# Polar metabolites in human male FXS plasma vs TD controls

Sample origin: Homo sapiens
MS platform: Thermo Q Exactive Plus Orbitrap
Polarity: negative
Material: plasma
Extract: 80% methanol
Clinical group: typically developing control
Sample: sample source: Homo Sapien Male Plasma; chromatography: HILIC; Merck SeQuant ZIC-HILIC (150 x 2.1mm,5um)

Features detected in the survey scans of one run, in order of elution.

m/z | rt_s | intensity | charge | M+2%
133.051 | 717 | 4.7e5 | - | -
172.969 | 717 | 1.3e5 | - | -
89.036 | 717 | 1.1e5 | - | -
172.949 | 718 | 1.1e5 | - | -
118.004 | 718 | 7.2e4 | - | -
78.973 | 720 | 6.6e4 | - | -
133.051 | 721 | 3.8e5 | - | -
94.991 | 721 | 3.6e5 | - | -
94.976 | 721 | 1.5e5 | - | -
371.869 | 722 | 9.3e4 | - | -
135.030 | 723 | 1.2e5 | - | -
95.012 | 723 | 7.2e4 | - | -
372.866 | 723 | 6.7e4 | - | -
364.890 | 724 | 7.3e4 | - | -
124.006 | 726 | 9.6e4 | - | -
122.975 | 726 | 8.6e4 | - | -
172.969 | 727 | 1.3e5 | - | -
172.950 | 727 | 1.0e5 | - | -
133.051 | 729 | 5.4e5 | - | -
94.003 | 729 | 2.2e5 | - | -
76.003 | 729 | 1.4e5 | - | -
199.073 | 729 | 1.2e5 | - | -
109.003 | 729 | 1.0e5 | - | -
98.035 | 729 | 1.0e5 | - | -
288.909 | 730 | 1.5e5 | - | -
158.126 | 730 | 7.0e4 | - | -
162.959 | 730 | 6.7e4 | - | -
370.869 | 733 | 3.6e5 | - | -
286.912 | 733 | 3.3e5 | - | -
132.038 | 733 | 6.8e4 | - | -
182.046 | 733 | 6.6e4 | - | -
94.977 | 734 | 1.5e5 | - | -
115.029 | 736 | 6.5e4 | - | -
131.034 | 737 | 7.5e5 | - | -
133.051 | 737 | 5.6e5 | - | -
172.949 | 737 | 1.1e5 | - | -
176.082 | 737 | 9.2e4 | - | -
94.040 | 737 | 8.1e4 | - | -
153.030 | 737 | 7.9e4 | - | -
137.046 | 737 | 7.8e4 | - | -
84.019 | 737 | 7.6e4 | - | -
104.024 | 737 | 7.0e4 | - | -
94.992 | 739 | 3.8e5 | - | -
79.029 | 744 | 8.8e4 | - | -
133.051 | 746 | 4.8e5 | - | -
76.003 | 746 | 1.1e5 | - | -
123.030 | 746 | 8.3e4 | - | -
117.045 | 746 | 8.2e4 | - | -
118.003 | 746 | 8.1e4 | - | -
190.062 | 746 | 7.7e4 | - | -
104.024 | 747 | 8.4e4 | - | -
188.093 | 747 | 6.5e4 | - | -
193.090 | 749 | 7.9e4 | - | -
78.973 | 749 | 6.6e4 | - | -
319.064 | 750 | 7.2e5 | - | -
321.060 | 750 | 6.7e4 | - | -
131.034 | 752 | 6.9e5 | - | -
320.062 | 752 | 1.3e5 | 1 | -
165.018 | 752 | 8.8e4 | - | -
115.014 | 752 | 8.0e4 | - | -
94.040 | 752 | 7.5e4 | - | -
185.090 | 752 | 7.5e4 | - | -
136.014 | 752 | 6.6e4 | - | -
133.051 | 753 | 5.2e5 | - | -
313.186 | 753 | 1.8e5 | - | -
94.003 | 753 | 1.7e5 | - | -
151.117 | 753 | 1.1e5 | - | -
137.046 | 753 | 7.7e4 | - | -
397.041 | 753 | 7.0e4 | 1 | -
94.992 | 756 | 4.1e5 | - | -
94.982 | 756 | 1.8e5 | - | -
126.055 | 757 | 1.7e5 | - | -
94.992 | 760 | 3.9e5 | - | -
94.976 | 760 | 1.6e5 | - | -
165.066 | 768 | 8.5e4 | - | -
272.884 | 769 | 1.1e5 | - | -
94.976 | 772 | 1.7e5 | - | -
172.964 | 775 | 1.1e5 | - | -
195.905 | 776 | 1.1e5 | - | -
240.089 | 776 | 1.0e5 | - | -
217.073 | 776 | 8.2e4 | - | -
117.927 | 776 | 7.9e4 | - | -
79.029 | 778 | 7.6e4 | - | -
136.039 | 778 | 7.4e4 | - | -
126.019 | 778 | 6.9e4 | - | -
177.041 | 779 | 8.5e4 | - | -
131.035 | 781 | 8.1e5 | 1 | -
94.976 | 782 | 1.8e5 | - | -
195.085 | 782 | 1.7e5 | - | -
179.124 | 782 | 1.4e5 | - | -
156.077 | 782 | 1.0e5 | - | -
95.012 | 782 | 7.1e4 | - | -
369.198 | 783 | 1.1e5 | - | -
153.030 | 783 | 8.0e4 | - | -
115.014 | 783 | 7.8e4 | - | -
175.954 | 783 | 7.5e4 | - | -
84.019 | 783 | 6.6e4 | - | -
131.034 | 785 | 7.0e5 | - | -
172.950 | 786 | 1.3e5 | - | -
145.061 | 786 | 1.0e5 | - | -
133.051 | 791 | 5.4e5 | - | -
172.965 | 791 | 8.3e4 | - | -
144.019 | 791 | 6.6e4 | - | -
155.036 | 792 | 8.3e4 | - | -
94.992 | 794 | 5.1e5 | - | -
133.051 | 801 | 6.3e5 | - | -
142.040 | 801 | 1.3e5 | - | -
169.051 | 801 | 1.3e5 | - | -
191.093 | 801 | 9.7e4 | - | -
115.029 | 801 | 9.4e4 | - | -
118.004 | 801 | 9.3e4 | - | -
176.082 | 801 | 9.0e4 | - | -
197.082 | 801 | 7.0e4 | - | -
172.070 | 801 | 6.8e4 | - | -
94.992 | 802 | 5.2e5 | - | -
117.055 | 805 | 7.0e4 | - | -
94.976 | 807 | 1.7e5 | - | -
94.949 | 808 | 6.8e4 | - | -
94.976 | 810 | 1.7e5 | - | -
114.932 | 811 | 1.9e5 | - | -
187.119 | 812 | 1.1e5 | - | -
76.003 | 814 | 1.2e5 | - | -
217.073 | 814 | 8.9e4 | - | -
218.068 | 814 | 7.8e4 | - | -
104.024 | 814 | 7.6e4 | - | -
153.066 | 814 | 6.5e4 | - | -
138.030 | 815 | 1.9e5 | - | -
84.019 | 815 | 8.3e4 | - | -
180.077 | 815 | 8.2e4 | - | -
136.014 | 815 | 6.9e4 | - | -
94.976 | 820 | 1.5e5 | - | -
94.991 | 821 | 5.4e5 | - | -
188.093 | 821 | 7.6e4 | - | -
133.051 | 823 | 6.6e5 | - | -
149.046 | 823 | 3.8e5 | - | -
94.003 | 823 | 1.9e5 | - | -
151.062 | 823 | 1.3e5 | - | -
98.035 | 823 | 1.3e5 | - | -
165.077 | 823 | 1.2e5 | - | -
137.046 | 823 | 1.1e5 | - | -
211.073 | 823 | 1.1e5 | - | -
79.029 | 823 | 9.6e4 | - | -
115.014 | 823 | 9.2e4 | - | -
126.030 | 823 | 8.5e4 | - | -
84.019 | 823 | 8.4e4 | - | -
97.003 | 823 | 8.1e4 | - | -
109.003 | 823 | 7.8e4 | - | -
94.040 | 823 | 7.7e4 | - | -
132.038 | 823 | 7.5e4 | - | -
207.088 | 823 | 7.2e4 | - | -
123.030 | 823 | 7.1e4 | - | -
149.054 | 823 | 7.0e4 | - | -
122.071 | 823 | 6.6e4 | - | -
94.992 | 825 | 5.4e5 | - | -
172.949 | 828 | 9.8e4 | - | -
226.073 | 830 | 1.2e5 | - | -
96.044 | 830 | 7.7e4 | - | -
133.051 | 834 | 7.2e5 | - | -
146.054 | 834 | 1.3e5 | - | -
215.093 | 834 | 7.1e4 | - | -
175.062 | 836 | 6.1e5 | - | -
116.024 | 836 | 2.8e5 | - | -
228.089 | 836 | 2.0e5 | - | -
200.057 | 836 | 1.7e5 | - | -
176.046 | 836 | 1.6e5 | - | -
232.084 | 836 | 1.1e5 | - | -
218.068 | 836 | 1.0e5 | - | -
170.046 | 836 | 9.7e4 | - | -
219.088 | 836 | 8.6e4 | - | -
182.046 | 836 | 8.6e4 | - | -
189.041 | 836 | 8.4e4 | - | -
117.045 | 836 | 8.0e4 | - | -
108.032 | 836 | 7.9e4 | - | -
115.014 | 836 | 7.8e4 | - | -
165.066 | 836 | 7.6e4 | - | -
149.054 | 836 | 7.6e4 | - | -
215.057 | 836 | 7.5e4 | - | -
172.070 | 836 | 7.4e4 | - | -
144.019 | 836 | 7.2e4 | - | -
181.051 | 836 | 6.7e4 | - | -
251.105 | 836 | 6.6e4 | - | -
174.041 | 836 | 6.6e4 | - | -
255.985 | 837 | 1.1e5 | 1 | -
256.978 | 837 | 7.2e4 | - | -
100.003 | 840 | 8.9e4 | - | -
123.038 | 846 | 7.0e4 | - | -
79.029 | 849 | 8.1e4 | - | -
131.035 | 850 | 7.1e5 | - | -
74.992 | 850 | 1.8e5 | - | -
162.030 | 850 | 1.0e5 | - | -
199.073 | 850 | 1.0e5 | - | -
188.082 | 850 | 6.5e4 | - | -
133.051 | 852 | 5.2e5 | - | -
84.019 | 852 | 6.9e4 | - | -
212.057 | 852 | 6.8e4 | - | -
123.030 | 852 | 6.7e4 | - | -
94.040 | 852 | 6.6e4 | - | -
172.965 | 853 | 8.5e4 | - | -
172.950 | 854 | 9.3e4 | - | -
131.035 | 857 | 6.9e5 | - | -
155.035 | 857 | 8.6e4 | - | -
172.949 | 862 | 1.0e5 | - | -
209.934 | 862 | 7.7e4 | - | -
166.050 | 863 | 7.2e4 | - | -
190.061 | 865 | 1.2e5 | - | -
155.035 | 865 | 9.6e4 | - | -
182.046 | 865 | 8.8e4 | - | -
95.012 | 865 | 8.2e4 | - | -
164.065 | 865 | 7.1e4 | - | -
180.077 | 865 | 6.8e4 | - | -
97.003 | 870 | 9.5e4 | - | -
115.014 | 870 | 8.0e4 | - | -
172.951 | 872 | 1.1e5 | - | -
94.976 | 873 | 1.9e5 | - | -
172.949 | 875 | 1.1e5 | - | -
94.992 | 876 | 7.4e5 | - | -
101.005 | 876 | 1.7e5 | - | -
144.995 | 876 | 1.6e5 | - | -
149.054 | 876 | 9.0e4 | - | -
108.019 | 878 | 5.4e5 | - | -
152.046 | 878 | 2.1e5 | - | -
97.039 | 878 | 1.9e5 | - | -
134.071 | 878 | 1.4e5 | - | -
76.003 | 878 | 1.1e5 | - | -
177.041 | 878 | 1.0e5 | - | -
203.093 | 878 | 1.0e5 | - | -
108.032 | 878 | 6.8e4 | - | -
134.959 | 878 | 6.5e4 | - | -
131.034 | 879 | 8.3e5 | - | -
92.024 | 879 | 8.2e5 | - | -
136.051 | 879 | 8.1e5 | - | -
82.028 | 879 | 7.2e5 | - | -
133.051 | 879 | 6.2e5 | - | -
107.024 | 879 | 5.0e5 | - | -
124.050 | 879 | 4.5e5 | - | -
110.035 | 879 | 3.9e5 | - | -
107.043 | 879 | 3.9e5 | - | -
160.051 | 879 | 3.6e5 | - | -
125.035 | 879 | 3.6e5 | - | -
187.062 | 879 | 3.5e5 | - | -
119.024 | 879 | 3.3e5 | - | -
150.030 | 879 | 2.5e5 | - | -
164.046 | 879 | 2.4e5 | - | -
166.061 | 879 | 1.9e5 | - | -
94.003 | 879 | 1.9e5 | - | -
178.061 | 879 | 1.7e5 | - | -
174.066 | 879 | 1.6e5 | - | -
147.030 | 879 | 1.5e5 | - | -
158.035 | 879 | 1.4e5 | - | -
156.056 | 879 | 1.4e5 | - | -
140.045 | 879 | 1.4e5 | - | -
204.089 | 879 | 1.2e5 | - | -
135.067 | 879 | 1.1e5 | - | -
158.071 | 879 | 1.0e5 | - | -
203.057 | 879 | 1.0e5 | - | -
185.046 | 879 | 9.8e4 | - | -
79.029 | 879 | 9.7e4 | - | -
172.964 | 879 | 9.4e4 | - | -
217.073 | 879 | 9.1e4 | - | -
212.057 | 879 | 8.6e4 | - | -
84.019 | 879 | 8.6e4 | - | -
72.992 | 879 | 8.2e4 | - | -
97.003 | 879 | 8.1e4 | - | -
141.029 | 879 | 7.6e4 | - | -
126.030 | 879 | 7.6e4 | - | -
118.004 | 879 | 7.5e4 | - | -
170.046 | 879 | 7.4e4 | - | -
96.044 | 879 | 7.2e4 | - | -
189.041 | 879 | 7.0e4 | - | -
144.019 | 879 | 7.0e4 | - | -
115.029 | 879 | 6.9e4 | - | -
167.057 | 879 | 6.7e4 | - | -
180.077 | 879 | 6.5e4 | - | -
188.093 | 879 | 6.5e4 | - | -
191.057 | 881 | 1.7e5 | - | -
205.073 | 881 | 1.5e5 | - | -
199.062 | 881 | 1.3e5 | - | -
132.019 | 881 | 1.2e5 | - | -
135.019 | 881 | 1.2e5 | - | -
172.051 | 881 | 1.0e5 | - | -
191.093 | 881 | 9.9e4 | - | -
142.040 | 881 | 9.9e4 | - | -
230.068 | 881 | 9.5e4 | - | -
176.082 | 881 | 9.0e4 | - | -
190.062 | 881 | 9.0e4 | - | -
123.030 | 881 | 8.7e4 | - | -
104.024 | 881 | 8.6e4 | - | -
165.041 | 881 | 8.2e4 | - | -
220.084 | 881 | 7.6e4 | - | -
117.045 | 881 | 7.4e4 | - | -
215.093 | 881 | 7.3e4 | - | -
209.934 | 885 | 7.2e4 | - | -
74.992 | 888 | 1.7e5 | - | -
94.976 | 888 | 1.6e5 | - | -
133.051 | 889 | 3.2e5 | - | -
95.012 | 889 | 8.5e4 | - | -
175.954 | 889 | 6.7e4 | - | -
237.091 | 894 | 1.6e5 | 1 | 4
377.086 | 894 | 9.6e4 | - | -
76.003 | 895 | 7.2e4 | - | -
131.035 | 904 | 5.9e5 | 1 | -
90.970 | 904 | 5.1e5 | - | -
133.051 | 904 | 4.6e5 | - | -
169.051 | 904 | 9.0e4 | - | -
155.035 | 904 | 7.5e4 | - | -
177.041 | 904 | 7.3e4 | - | -
172.949 | 908 | 9.9e4 | - | -
165.018 | 908 | 7.2e4 | - | -
133.051 | 921 | 5.8e5 | - | -
149.046 | 921 | 3.7e5 | - | -
177.077 | 921 | 2.3e5 | - | -
120.019 | 921 | 2.1e5 | - | -
140.045 | 921 | 1.4e5 | - | -
132.019 | 921 | 1.3e5 | - | -
151.061 | 921 | 1.1e5 | - | -
89.013 | 921 | 1.1e5 | - | -
204.089 | 921 | 1.0e5 | - | -
104.024 | 921 | 1.0e5 | - | -
84.019 | 921 | 9.6e4 | - | -
156.056 | 921 | 9.3e4 | - | -
79.029 | 921 | 7.9e4 | - | -
217.073 | 921 | 7.4e4 | - | -
94.040 | 921 | 7.2e4 | - | -
176.082 | 921 | 7.1e4 | - | -
107.024 | 923 | 5.3e5 | - | -
94.003 | 923 | 1.9e5 | - | -
147.030 | 923 | 1.8e5 | - | -
205.073 | 923 | 1.5e5 | - | -
146.054 | 923 | 1.3e5 | - | -
98.035 | 923 | 1.1e5 | - | -
135.067 | 923 | 1.1e5 | - | -
123.030 | 923 | 1.0e5 | - | -
177.041 | 923 | 1.0e5 | - | -
190.062 | 923 | 9.7e4 | - | -
211.073 | 923 | 9.7e4 | - | -
185.046 | 923 | 9.6e4 | - | -
100.003 | 923 | 9.3e4 | - | -
170.046 | 923 | 9.2e4 | - | -
137.046 | 923 | 9.2e4 | - | -
97.003 | 923 | 9.0e4 | - | -
169.051 | 923 | 8.9e4 | - | -
199.073 | 923 | 8.9e4 | - | -
142.040 | 923 | 8.7e4 | - | -
76.003 | 923 | 8.7e4 | - | -
218.068 | 923 | 8.4e4 | - | -
172.051 | 923 | 8.4e4 | - | -
165.041 | 923 | 8.3e4 | - | -
153.030 | 923 | 8.2e4 | - | -
155.035 | 923 | 8.1e4 | - | -
149.054 | 923 | 7.7e4 | - | -
115.029 | 923 | 7.6e4 | - | -
155.045 | 923 | 7.5e4 | - | -
180.077 | 923 | 7.0e4 | - | -
141.029 | 923 | 6.5e4 | - | -
172.950 | 924 | 9.8e4 | - | -
94.003 | 931 | 1.8e5 | - | -
137.046 | 931 | 7.0e4 | - | -
104.024 | 931 | 6.6e4 | - | -
341.109 | 933 | 5.5e5 | 1 | -
133.051 | 933 | 4.0e5 | - | -
94.976 | 933 | 1.4e5 | - | -
219.088 | 933 | 7.8e4 | - | -
97.003 | 933 | 6.7e4 | - | -
94.976 | 937 | 1.8e5 | - | -
196.909 | 937 | 6.5e4 | - | -
133.051 | 938 | 4.8e5 | - | -
544.847 | 943 | 1.0e5 | - | -
563.858 | 943 | 8.5e4 | - | -
172.965 | 946 | 8.0e4 | - | -
203.093 | 947 | 8.1e4 | - | -
190.062 | 947 | 7.6e4 | - | -
218.068 | 947 | 7.4e4 | - | -
155.036 | 947 | 7.0e4 | - | -
213.078 | 947 | 6.9e4 | - | -
131.035 | 949 | 5.4e5 | - | -
133.051 | 949 | 5.0e5 | - | -
219.088 | 949 | 7.4e4 | - | -
79.029 | 949 | 6.9e4 | - | -
165.019 | 949 | 6.9e4 | - | -
189.041 | 949 | 6.9e4 | - | -
170.046 | 949 | 6.6e4 | - | -
172.949 | 950 | 9.8e4 | - | -
217.073 | 950 | 7.3e4 | - | -
169.051 | 950 | 6.9e4 | - | -
562.858 | 956 | 2.5e5 | - | -
466.870 | 956 | 1.8e5 | - | -
94.976 | 956 | 1.6e5 | - | -
564.855 | 957 | 7.5e4 | - | -
172.950 | 959 | 9.3e4 | - | -
486.878 | 959 | 1.9e5 | 1 | -
126.030 | 960 | 7.0e4 | - | -
133.051 | 963 | 4.8e5 | - | -
185.046 | 963 | 8.3e4 | - | -
155.035 | 963 | 7.4e4 | - | -
190.062 | 963 | 6.9e4 | - | -
640.836 | 963 | 6.9e4 | - | -
133.051 | 970 | 5.0e5 | - | -
149.054 | 970 | 6.8e4 | - | -
107.933 | 972 | 6.9e4 | - | -
133.051 | 978 | 5.5e5 | - | -
190.062 | 978 | 8.4e4 | - | -
94.040 | 978 | 7.7e4 | - | -
167.045 | 978 | 6.6e4 | - | -
136.014 | 978 | 6.5e4 | - | -
